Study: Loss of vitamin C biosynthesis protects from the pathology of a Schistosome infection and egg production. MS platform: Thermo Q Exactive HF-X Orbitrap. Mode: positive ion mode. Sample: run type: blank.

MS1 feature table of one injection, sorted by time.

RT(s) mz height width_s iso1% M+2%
495 117.102 7.7e4 21 - -
495 209.153 5.7e4 26 - -
495 361.058 4.5e4 5 - -
495 161.091 4.5e4 15 - -
495 227.175 4.5e4 39 - -
495 149.058 4.4e4 21 - -
495 224.062 4.1e4 23 - -
495 194.081 3.6e4 13 - -
496 634.450 5.5e4 19 - -
496 382.081 5.1e4 16 - -
496 204.044 3.7e4 10 - -
497 285.118 1.3e5 17 - -
497 124.039 1.1e5 20 - -
497 304.898 8.4e4 14 - -
498 245.076 5.3e4 7 - -
498 606.366 4.8e4 16 - -
498 336.139 4.7e4 6 - -
498 330.073 4.3e4 6 - -
498 432.278 3.9e4 17 - -
499 320.872 6.6e4 14 - -
499 82.945 4.9e4 19 - -
499 107.049 4.1e4 10 - -
501 125.071 4.4e5 80 - -
501 546.398 1.2e5 44 - -
501 212.151 5.6e4 14 - -
501 283.175 5.0e4 10 - -
501 290.268 4.7e4 6 - -
502 124.087 4.7e5 15 - -
502 178.008 1.8e5 8 - -
502 262.150 1.4e5 10 - -
502 194.153 1.1e5 34 - -
502 289.160 7.3e4 10 - -
502 258.108 6.1e4 8 - -
502 448.117 4.4e4 5 - -
502 298.100 4.0e4 10 - -
502 97.028 3.6e4 8 - -
502 249.123 3.5e4 38 - -
502 178.035 3.5e4 14 - -
502 186.076 3.4e4 23 - -
503 79.990 5.2e5 13 - -
503 72.081 4.2e5 12 - -
503 193.982 9.3e4 12 - -
503 166.051 7.9e4 15 - -
503 198.123 7.7e4 44 - -
503 90.075 6.7e4 15 - -
503 84.045 6.4e4 12 - -
503 90.107 6.3e4 12 - -
503 133.097 5.8e4 7 - -
503 89.107 4.8e4 13 - -
504 113.107 1.8e5 13 - -
504 199.990 6.4e4 15 - -
504 169.097 5.0e4 7 - -
504 215.964 4.7e4 8 - -
504 85.076 4.2e4 8 - -
504 206.991 3.8e4 24 - -
505 109.076 2.6e5 14 - -
505 201.086 2.3e5 7 - -
505 122.084 9.5e4 9 - -
505 338.883 9.3e4 15 - -
505 111.074 6.4e4 6 - -
505 239.138 5.9e4 13 - -
505 137.065 5.6e4 13 - -
505 261.155 5.2e4 9 - -
505 234.144 4.9e4 12 - -
505 250.177 3.6e4 12 - -
505 476.305 3.5e4 13 - -
506 276.118 2.6e5 12 - -
506 242.076 2.0e5 9 - -
506 116.107 4.5e4 36 - -
506 322.077 3.5e4 7 - -
508 205.081 2.5e5 7 - -
508 72.081 1.4e5 10 - -
508 263.012 1.0e5 10 - -
508 259.092 9.2e4 8 - -
508 303.176 7.8e4 10 - -
508 376.170 6.0e4 12 - -
508 522.201 3.9e4 9 - -
509 241.031 4.8e5 10 - -
509 372.070 1.5e5 12 - -
509 94.045 8.2e4 10 - -
509 154.004 6.0e4 12 - -
509 332.330 5.6e4 7 - -
509 275.170 5.1e4 12 - -
509 278.902 4.4e4 46 - -
509 293.097 4.3e4 8 - -
509 390.981 4.2e4 6 - -
509 496.301 3.8e4 10 - -
510 353.026 2.5e5 10 - -
510 375.007 6.5e4 10 - -
510 368.999 6.3e4 14 - -
512 284.994 3.9e4 12 - -
513 249.107 1.4e5 7 - -
513 195.122 6.1e4 8 - -
513 103.086 4.3e4 7 - -
513 204.044 3.8e4 19 - -
515 322.909 8.9e4 38 - -
515 315.066 7.6e4 8 - -
515 464.147 4.7e4 10 - -
515 90.093 4.3e4 21 - -
515 628.381 4.0e4 20 - -
515 540.328 3.8e4 16 - -
516 217.081 5.8e4 14 - -
517 199.001 3.6e4 36 - -
517 290.144 3.5e4 8 - -
518 245.076 4.6e4 8 - -
518 663.451 4.5e4 19 - -
518 562.341 4.3e4 5 - -
518 496.301 4.3e4 5 - -
518 356.069 3.3e4 12 - -
519 405.198 1.1e5 10 - -
519 372.103 5.5e4 24 - -
520 124.087 4.1e5 6 - -
520 212.101 1.2e5 12 - -
520 204.134 9.3e4 8 - -
520 355.010 8.6e4 10 - -
520 262.139 7.3e4 9 - -
520 232.979 6.9e4 21 - -
520 284.084 6.7e4 9 - -
520 156.080 6.5e4 6 - -
520 214.098 5.3e4 22 - -
520 235.080 4.8e4 13 - -
520 150.026 4.4e4 22 - -
520 206.066 4.0e4 50 - -
520 218.124 4.0e4 14 - -
520 359.006 3.7e4 8 - -
520 262.110 3.6e4 10 - -
520 184.920 3.6e4 12 - -
520 284.170 3.5e4 45 - -
520 560.324 3.4e4 7 - -
522 235.091 3.1e5 7 - -
522 276.118 2.9e5 7 - -
522 210.997 2.6e5 13 - -
522 262.103 2.6e5 9 - -
522 226.971 1.7e5 13 - -
522 212.089 9.7e4 31 - -
522 258.107 9.4e4 6 - -
522 248.953 9.3e4 10 - -
522 527.156 6.5e4 10 - -
522 225.042 6.4e4 20 - -
522 212.038 5.8e4 10 - -
522 257.074 4.9e4 8 - -
522 116.107 4.6e4 6 - -
522 347.333 4.5e4 6 - -
522 242.945 4.1e4 19 - -
522 152.070 3.5e4 27 - -
523 122.078 8.5e4 14 - -
523 148.060 4.5e4 7 - -
523 100.039 4.1e4 27 - -
523 139.123 3.4e4 26 - -
524 276.154 5.6e4 13 - -
524 616.174 3.8e4 27 - -
525 242.077 2.1e5 8 - -
525 195.122 7.1e4 19 - -
525 161.091 3.9e4 23 - -
528 304.160 1.3e5 9 - -
528 376.170 8.2e4 6 - -
528 376.145 6.3e4 10 - -
528 346.008 4.5e4 12 - -
528 547.401 4.2e4 12 - -
528 182.190 3.3e4 13 - -
530 106.086 6.9e5 14 - -
530 170.092 2.8e5 13 - -
530 109.076 2.5e5 14 - -
530 232.140 2.0e5 13 - -
530 81.045 1.9e5 17 - -
530 144.047 1.0e5 48 - -
530 100.112 9.0e4 20 - -
530 154.044 8.9e4 8 - -
530 189.073 6.2e4 12 - -
530 212.037 5.1e4 21 - -
530 226.143 3.9e4 6 - -
530 560.325 3.4e4 6 - -
531 76.039 4.7e5 124 - -
531 156.080 6.3e4 16 - -
531 140.106 4.9e4 19 - -
531 156.041 4.0e4 20 - -
531 119.126 3.8e4 15 - -
535 79.990 3.3e5 22 - -
535 355.010 1.8e5 10 - -
535 235.092 1.4e5 10 - -
535 257.074 4.0e4 9 - -
535 168.113 3.7e4 7 - -
535 105.070 3.5e4 10 - -
535 132.076 3.4e4 22 - -
538 357.007 6.0e4 9 30 80
538 82.065 3.4e4 29 - -
539 376.145 4.3e4 13 - -
540 284.084 6.3e4 9 - -
540 173.092 5.4e4 38 - -
541 350.014 1.1e5 7 - -
541 154.005 3.9e4 21 - -
541 448.116 3.4e4 29 - -
542 349.016 6.4e4 13 - -
542 404.175 4.3e4 14 - -
542 160.096 4.1e4 20 - -
542 169.097 3.8e4 9 - -
544 92.070 4.3e4 7 - -
544 337.171 4.1e4 17 - -
544 400.243 3.5e4 10 - -
544 70.066 3.4e4 34 - -
